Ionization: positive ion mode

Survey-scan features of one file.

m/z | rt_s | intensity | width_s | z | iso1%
754.707 | 985 | 1.8e1 | 9 | - | -
399.308 | 985 | 3.6e1 | 5 | - | -
558.505 | 985 | 3.6e1 | 7 | - | -
714.677 | 985 | 2.9e1 | 3 | - | -
456.465 | 985 | 1.7e1 | 3 | - | -
102.129 | 985 | 1.3e1 | 5 | - | -
522.497 | 986 | 6.9e1 | 18 | 1 | 40
553.543 | 986 | 5.9e1 | 12 | - | -
591.562 | 986 | 5.5e1 | 8 | - | -
575.533 | 986 | 4.6e1 | 12 | - | -
495.462 | 986 | 2.4e1 | 3 | - | -
529.413 | 986 | 2.3e1 | 5 | - | -
539.521 | 986 | 4.5e1 | 11 | - | -
413.271 | 986 | 4.5e1 | 11 | - | -
472.484 | 986 | 2.2e1 | 10 | - | -
543.430 | 986 | 1.3e1 | 7 | - | -
581.573 | 987 | 6.8e1 | 4 | - | -
670.625 | 987 | 3.8e1 | 5 | - | -
511.497 | 987 | 3.0e1 | 8 | - | -
519.465 | 987 | 2.8e1 | 3 | - | -
560.512 | 987 | 6.1e1 | 7 | - | -
506.465 | 987 | 4.4e1 | 6 | - | -
645.601 | 987 | 4.3e1 | 6 | - | -
443.328 | 987 | 3.6e1 | 5 | - | -
575.411 | 987 | 1.8e1 | 10 | - | -
464.430 | 987 | 1.7e1 | 5 | - | -
111.521 | 987 | 1.3e1 | 7 | - | -
297.244 | 987 | 1.1e1 | 5 | - | -
482.472 | 988 | 4.4e1 | 4 | - | -
654.591 | 988 | 3.3e1 | 2 | - | -
514.542 | 988 | 3.2e1 | 5 | - | -
468.452 | 988 | 2.2e1 | 5 | - | -
717.684 | 988 | 2.0e1 | 6 | - | -
526.525 | 988 | 6.4e1 | 8 | - | -
617.582 | 988 | 5.4e1 | 8 | - | -
546.499 | 988 | 5.2e1 | 9 | - | -
498.497 | 988 | 4.8e1 | 9 | - | -
749.526 | 988 | 4.4e1 | 5 | - | -
680.701 | 988 | 3.7e1 | 5 | - | -
478.432 | 988 | 2.2e1 | 4 | - | -
557.586 | 988 | 1.8e1 | 5 | - | -
735.749 | 988 | 1.6e1 | 6 | - | -
628.574 | 989 | 4.6e1 | 6 | - | -
684.642 | 989 | 3.9e1 | 6 | - | -
129.988 | 989 | 2.9e1 | 16 | - | -
744.595 | 989 | 2.5e1 | 3 | - | -
760.793 | 989 | 2.1e1 | 6 | - | -
583.489 | 989 | 1.9e1 | 6 | - | -
105.956 | 989 | 1.7e1 | 7 | - | -
485.356 | 989 | 1.7e1 | 5 | - | -
458.472 | 989 | 1.6e1 | 4 | - | -
674.656 | 989 | 6.4e1 | 4 | - | -
647.629 | 989 | 5.6e1 | 8 | - | -
657.607 | 989 | 4.0e1 | 3 | - | -
691.667 | 989 | 3.8e1 | 7 | - | -
575.522 | 989 | 3.7e1 | 4 | - | -
570.589 | 989 | 3.7e1 | 5 | - | -
641.570 | 989 | 3.3e1 | 3 | - | -
170.100 | 989 | 1.9e1 | 6 | - | -
186.152 | 989 | 1.8e1 | 7 | - | -
906.812 | 989 | 1.4e1 | 9 | - | -
631.599 | 990 | 4.5e1 | 5 | - | -
525.520 | 990 | 4.4e1 | 14 | - | -
544.491 | 990 | 3.9e1 | 6 | - | -
523.504 | 990 | 3.6e1 | 9 | - | -
511.506 | 990 | 3.2e1 | 14 | - | -
326.880 | 990 | 2.0e1 | 8 | - | -
637.634 | 990 | 4.9e1 | 11 | - | -
705.510 | 990 | 4.9e1 | 4 | - | -
625.647 | 990 | 3.0e1 | 4 | - | -
184.988 | 990 | 2.7e1 | 9 | - | -
685.643 | 990 | 2.3e1 | 3 | - | -
574.524 | 991 | 6.0e1 | 4 | - | -
652.667 | 991 | 5.9e1 | 6 | - | -
663.656 | 991 | 3.7e1 | 5 | - | -
626.555 | 991 | 3.2e1 | 5 | - | -
100.506 | 991 | 2.0e1 | 8 | - | -
692.705 | 991 | 5.4e1 | 5 | - | -
675.665 | 991 | 3.7e1 | 5 | - | -
545.466 | 991 | 3.2e1 | 10 | - | -
143.958 | 991 | 2.4e1 | 7 | - | -
702.863 | 991 | 2.3e1 | 5 | - | -
407.340 | 991 | 2.3e1 | 7 | - | -
617.570 | 992 | 5.7e1 | 7 | - | -
609.615 | 992 | 5.5e1 | 9 | - | -
700.640 | 992 | 3.9e1 | 5 | - | -
528.541 | 992 | 3.4e1 | 6 | - | -
802.789 | 992 | 1.8e1 | 6 | - | -
633.606 | 992 | 6.1e1 | 24 | - | -
589.540 | 992 | 5.3e1 | 9 | - | -
146.981 | 992 | 4.3e1 | 17 | - | -
525.508 | 992 | 3.9e1 | 11 | - | -
385.287 | 992 | 2.5e1 | 3 | - | -
500.511 | 992 | 2.4e1 | 8 | - | -
304.979 | 992 | 1.5e1 | 5 | - | -
185.114 | 992 | 1.4e1 | 8 | - | -
522.502 | 993 | 6.7e1 | 4 | - | -
686.659 | 993 | 5.2e1 | 11 | - | -
677.675 | 993 | 4.1e1 | 3 | - | -
655.614 | 993 | 3.8e1 | 4 | - | -
691.685 | 993 | 3.0e1 | 4 | - | -
599.530 | 993 | 2.8e1 | 4 | - | -
495.478 | 993 | 1.8e1 | 3 | - | -
456.452 | 993 | 1.5e1 | 12 | - | -
656.598 | 993 | 6.6e1 | 13 | - | -
638.655 | 993 | 6.5e1 | 9 | - | -
614.557 | 993 | 6.0e1 | 6 | - | -
603.556 | 993 | 5.4e1 | 13 | - | -
496.485 | 993 | 4.9e1 | 9 | - | -
702.689 | 993 | 4.3e1 | 5 | - | -
612.181 | 993 | 3.6e1 | 10 | - | -
533.479 | 993 | 3.4e1 | 17 | - | -
506.464 | 993 | 3.3e1 | 6 | - | -
103.958 | 993 | 3.2e1 | 12 | - | -
671.629 | 993 | 2.8e1 | 7 | - | -
693.700 | 993 | 2.7e1 | 5 | - | -
557.477 | 993 | 2.2e1 | 4 | - | -
327.251 | 993 | 1.4e1 | 6 | - | -
145.955 | 993 | 1.3e1 | 4 | - | -
444.329 | 993 | 1.3e1 | 5 | - | -
649.640 | 994 | 5.1e1 | 15 | - | -
631.587 | 994 | 5.1e1 | 7 | - | -
624.205 | 994 | 3.7e1 | 3 | - | -
449.384 | 994 | 1.5e1 | 4 | - | -
563.528 | 994 | 5.8e1 | 37 | - | -
688.668 | 994 | 5.4e1 | 12 | - | -
570.583 | 994 | 4.4e1 | 6 | - | -
675.655 | 994 | 4.1e1 | 4 | - | -
734.771 | 994 | 3.7e1 | 3 | - | -
484.488 | 994 | 2.9e1 | 3 | - | -
521.480 | 994 | 2.7e1 | 8 | - | -
744.728 | 994 | 2.4e1 | 8 | - | -
585.494 | 994 | 2.4e1 | 9 | - | -
147.935 | 994 | 1.9e1 | 9 | - | -
754.703 | 994 | 1.6e1 | 8 | - | -
265.964 | 995 | 6.7e1 | 16 | - | -
652.678 | 995 | 5.2e1 | 2 | - | -
532.478 | 995 | 4.5e1 | 5 | - | -
586.526 | 995 | 4.0e1 | 7 | - | -
583.602 | 995 | 3.9e1 | 6 | - | -
509.479 | 995 | 3.0e1 | 11 | - | -
468.448 | 995 | 2.5e1 | 11 | - | -
478.439 | 995 | 2.4e1 | 3 | - | -
605.907 | 995 | 2.3e1 | 7 | - | -
702.853 | 995 | 2.3e1 | 3 | - | -
537.906 | 995 | 1.7e1 | 8 | - | -
371.264 | 995 | 1.2e1 | 5 | - | -
674.659 | 995 | 5.4e1 | 3 | - | -
611.179 | 995 | 5.3e1 | 10 | - | -
718.711 | 995 | 4.6e1 | 4 | - | -
566.882 | 995 | 4.4e1 | 8 | - | -
634.867 | 995 | 3.1e1 | 8 | - | -
355.290 | 995 | 2.7e1 | 6 | - | -
736.750 | 995 | 2.4e1 | 6 | - | -
485.347 | 995 | 1.8e1 | 4 | - | -
197.980 | 995 | 1.4e1 | 7 | - | -
553.549 | 996 | 5.8e1 | 14 | - | -
587.525 | 996 | 3.9e1 | 22 | - | -
624.195 | 996 | 3.2e1 | 4 | 1 | 51
518.469 | 996 | 3.0e1 | 4 | - | -
530.458 | 996 | 3.0e1 | 7 | - | -
712.660 | 996 | 2.6e1 | 8 | - | -
654.672 | 996 | 2.4e1 | 4 | - | -
504.444 | 996 | 2.1e1 | 3 | - | -
469.454 | 996 | 1.3e1 | 6 | - | -
661.632 | 997 | 4.9e1 | 14 | - | -
583.589 | 997 | 4.2e1 | 5 | - | -
645.601 | 997 | 3.9e1 | 5 | - | -
535.487 | 997 | 3.8e1 | 6 | - | -
613.545 | 997 | 3.1e1 | 6 | - | -
732.746 | 997 | 2.6e1 | 4 | - | -
486.489 | 997 | 1.7e1 | 6 | - | -
609.603 | 997 | 5.6e1 | 3 | - | -
605.570 | 997 | 5.3e1 | 4 | - | -
629.574 | 997 | 4.9e1 | 11 | - | -
575.528 | 997 | 4.1e1 | 7 | - | -
514.519 | 997 | 3.0e1 | 4 | - | -
722.732 | 997 | 2.3e1 | 5 | - | -
357.269 | 997 | 1.9e1 | 6 | - | -
494.471 | 998 | 3.8e1 | 17 | - | -
527.541 | 998 | 3.1e1 | 11 | - | -
421.336 | 998 | 2.6e1 | 7 | - | -
466.445 | 998 | 2.4e1 | 4 | - | -
516.457 | 998 | 2.1e1 | 6 | - | -
530.847 | 998 | 1.9e1 | 3 | - | -
556.475 | 998 | 1.9e1 | 5 | - | -
143.961 | 998 | 1.6e1 | 6 | - | -
673.877 | 998 | 1.4e1 | 10 | - | -
534.501 | 998 | 6.0e1 | 10 | - | -
628.570 | 998 | 5.4e1 | 10 | - | -
692.697 | 998 | 5.3e1 | 9 | - | -
670.629 | 998 | 4.1e1 | 3 | - | -
496.484 | 998 | 3.9e1 | 4 | - | -
668.617 | 998 | 3.5e1 | 4 | - | -
441.343 | 998 | 3.4e1 | 3 | - | -
625.641 | 998 | 3.4e1 | 3 | - | -
689.669 | 998 | 3.1e1 | 7 | - | -
401.940 | 998 | 2.8e1 | 7 | - | -
527.523 | 998 | 2.4e1 | 6 | - | -
490.441 | 998 | 2.1e1 | 4 | - | -
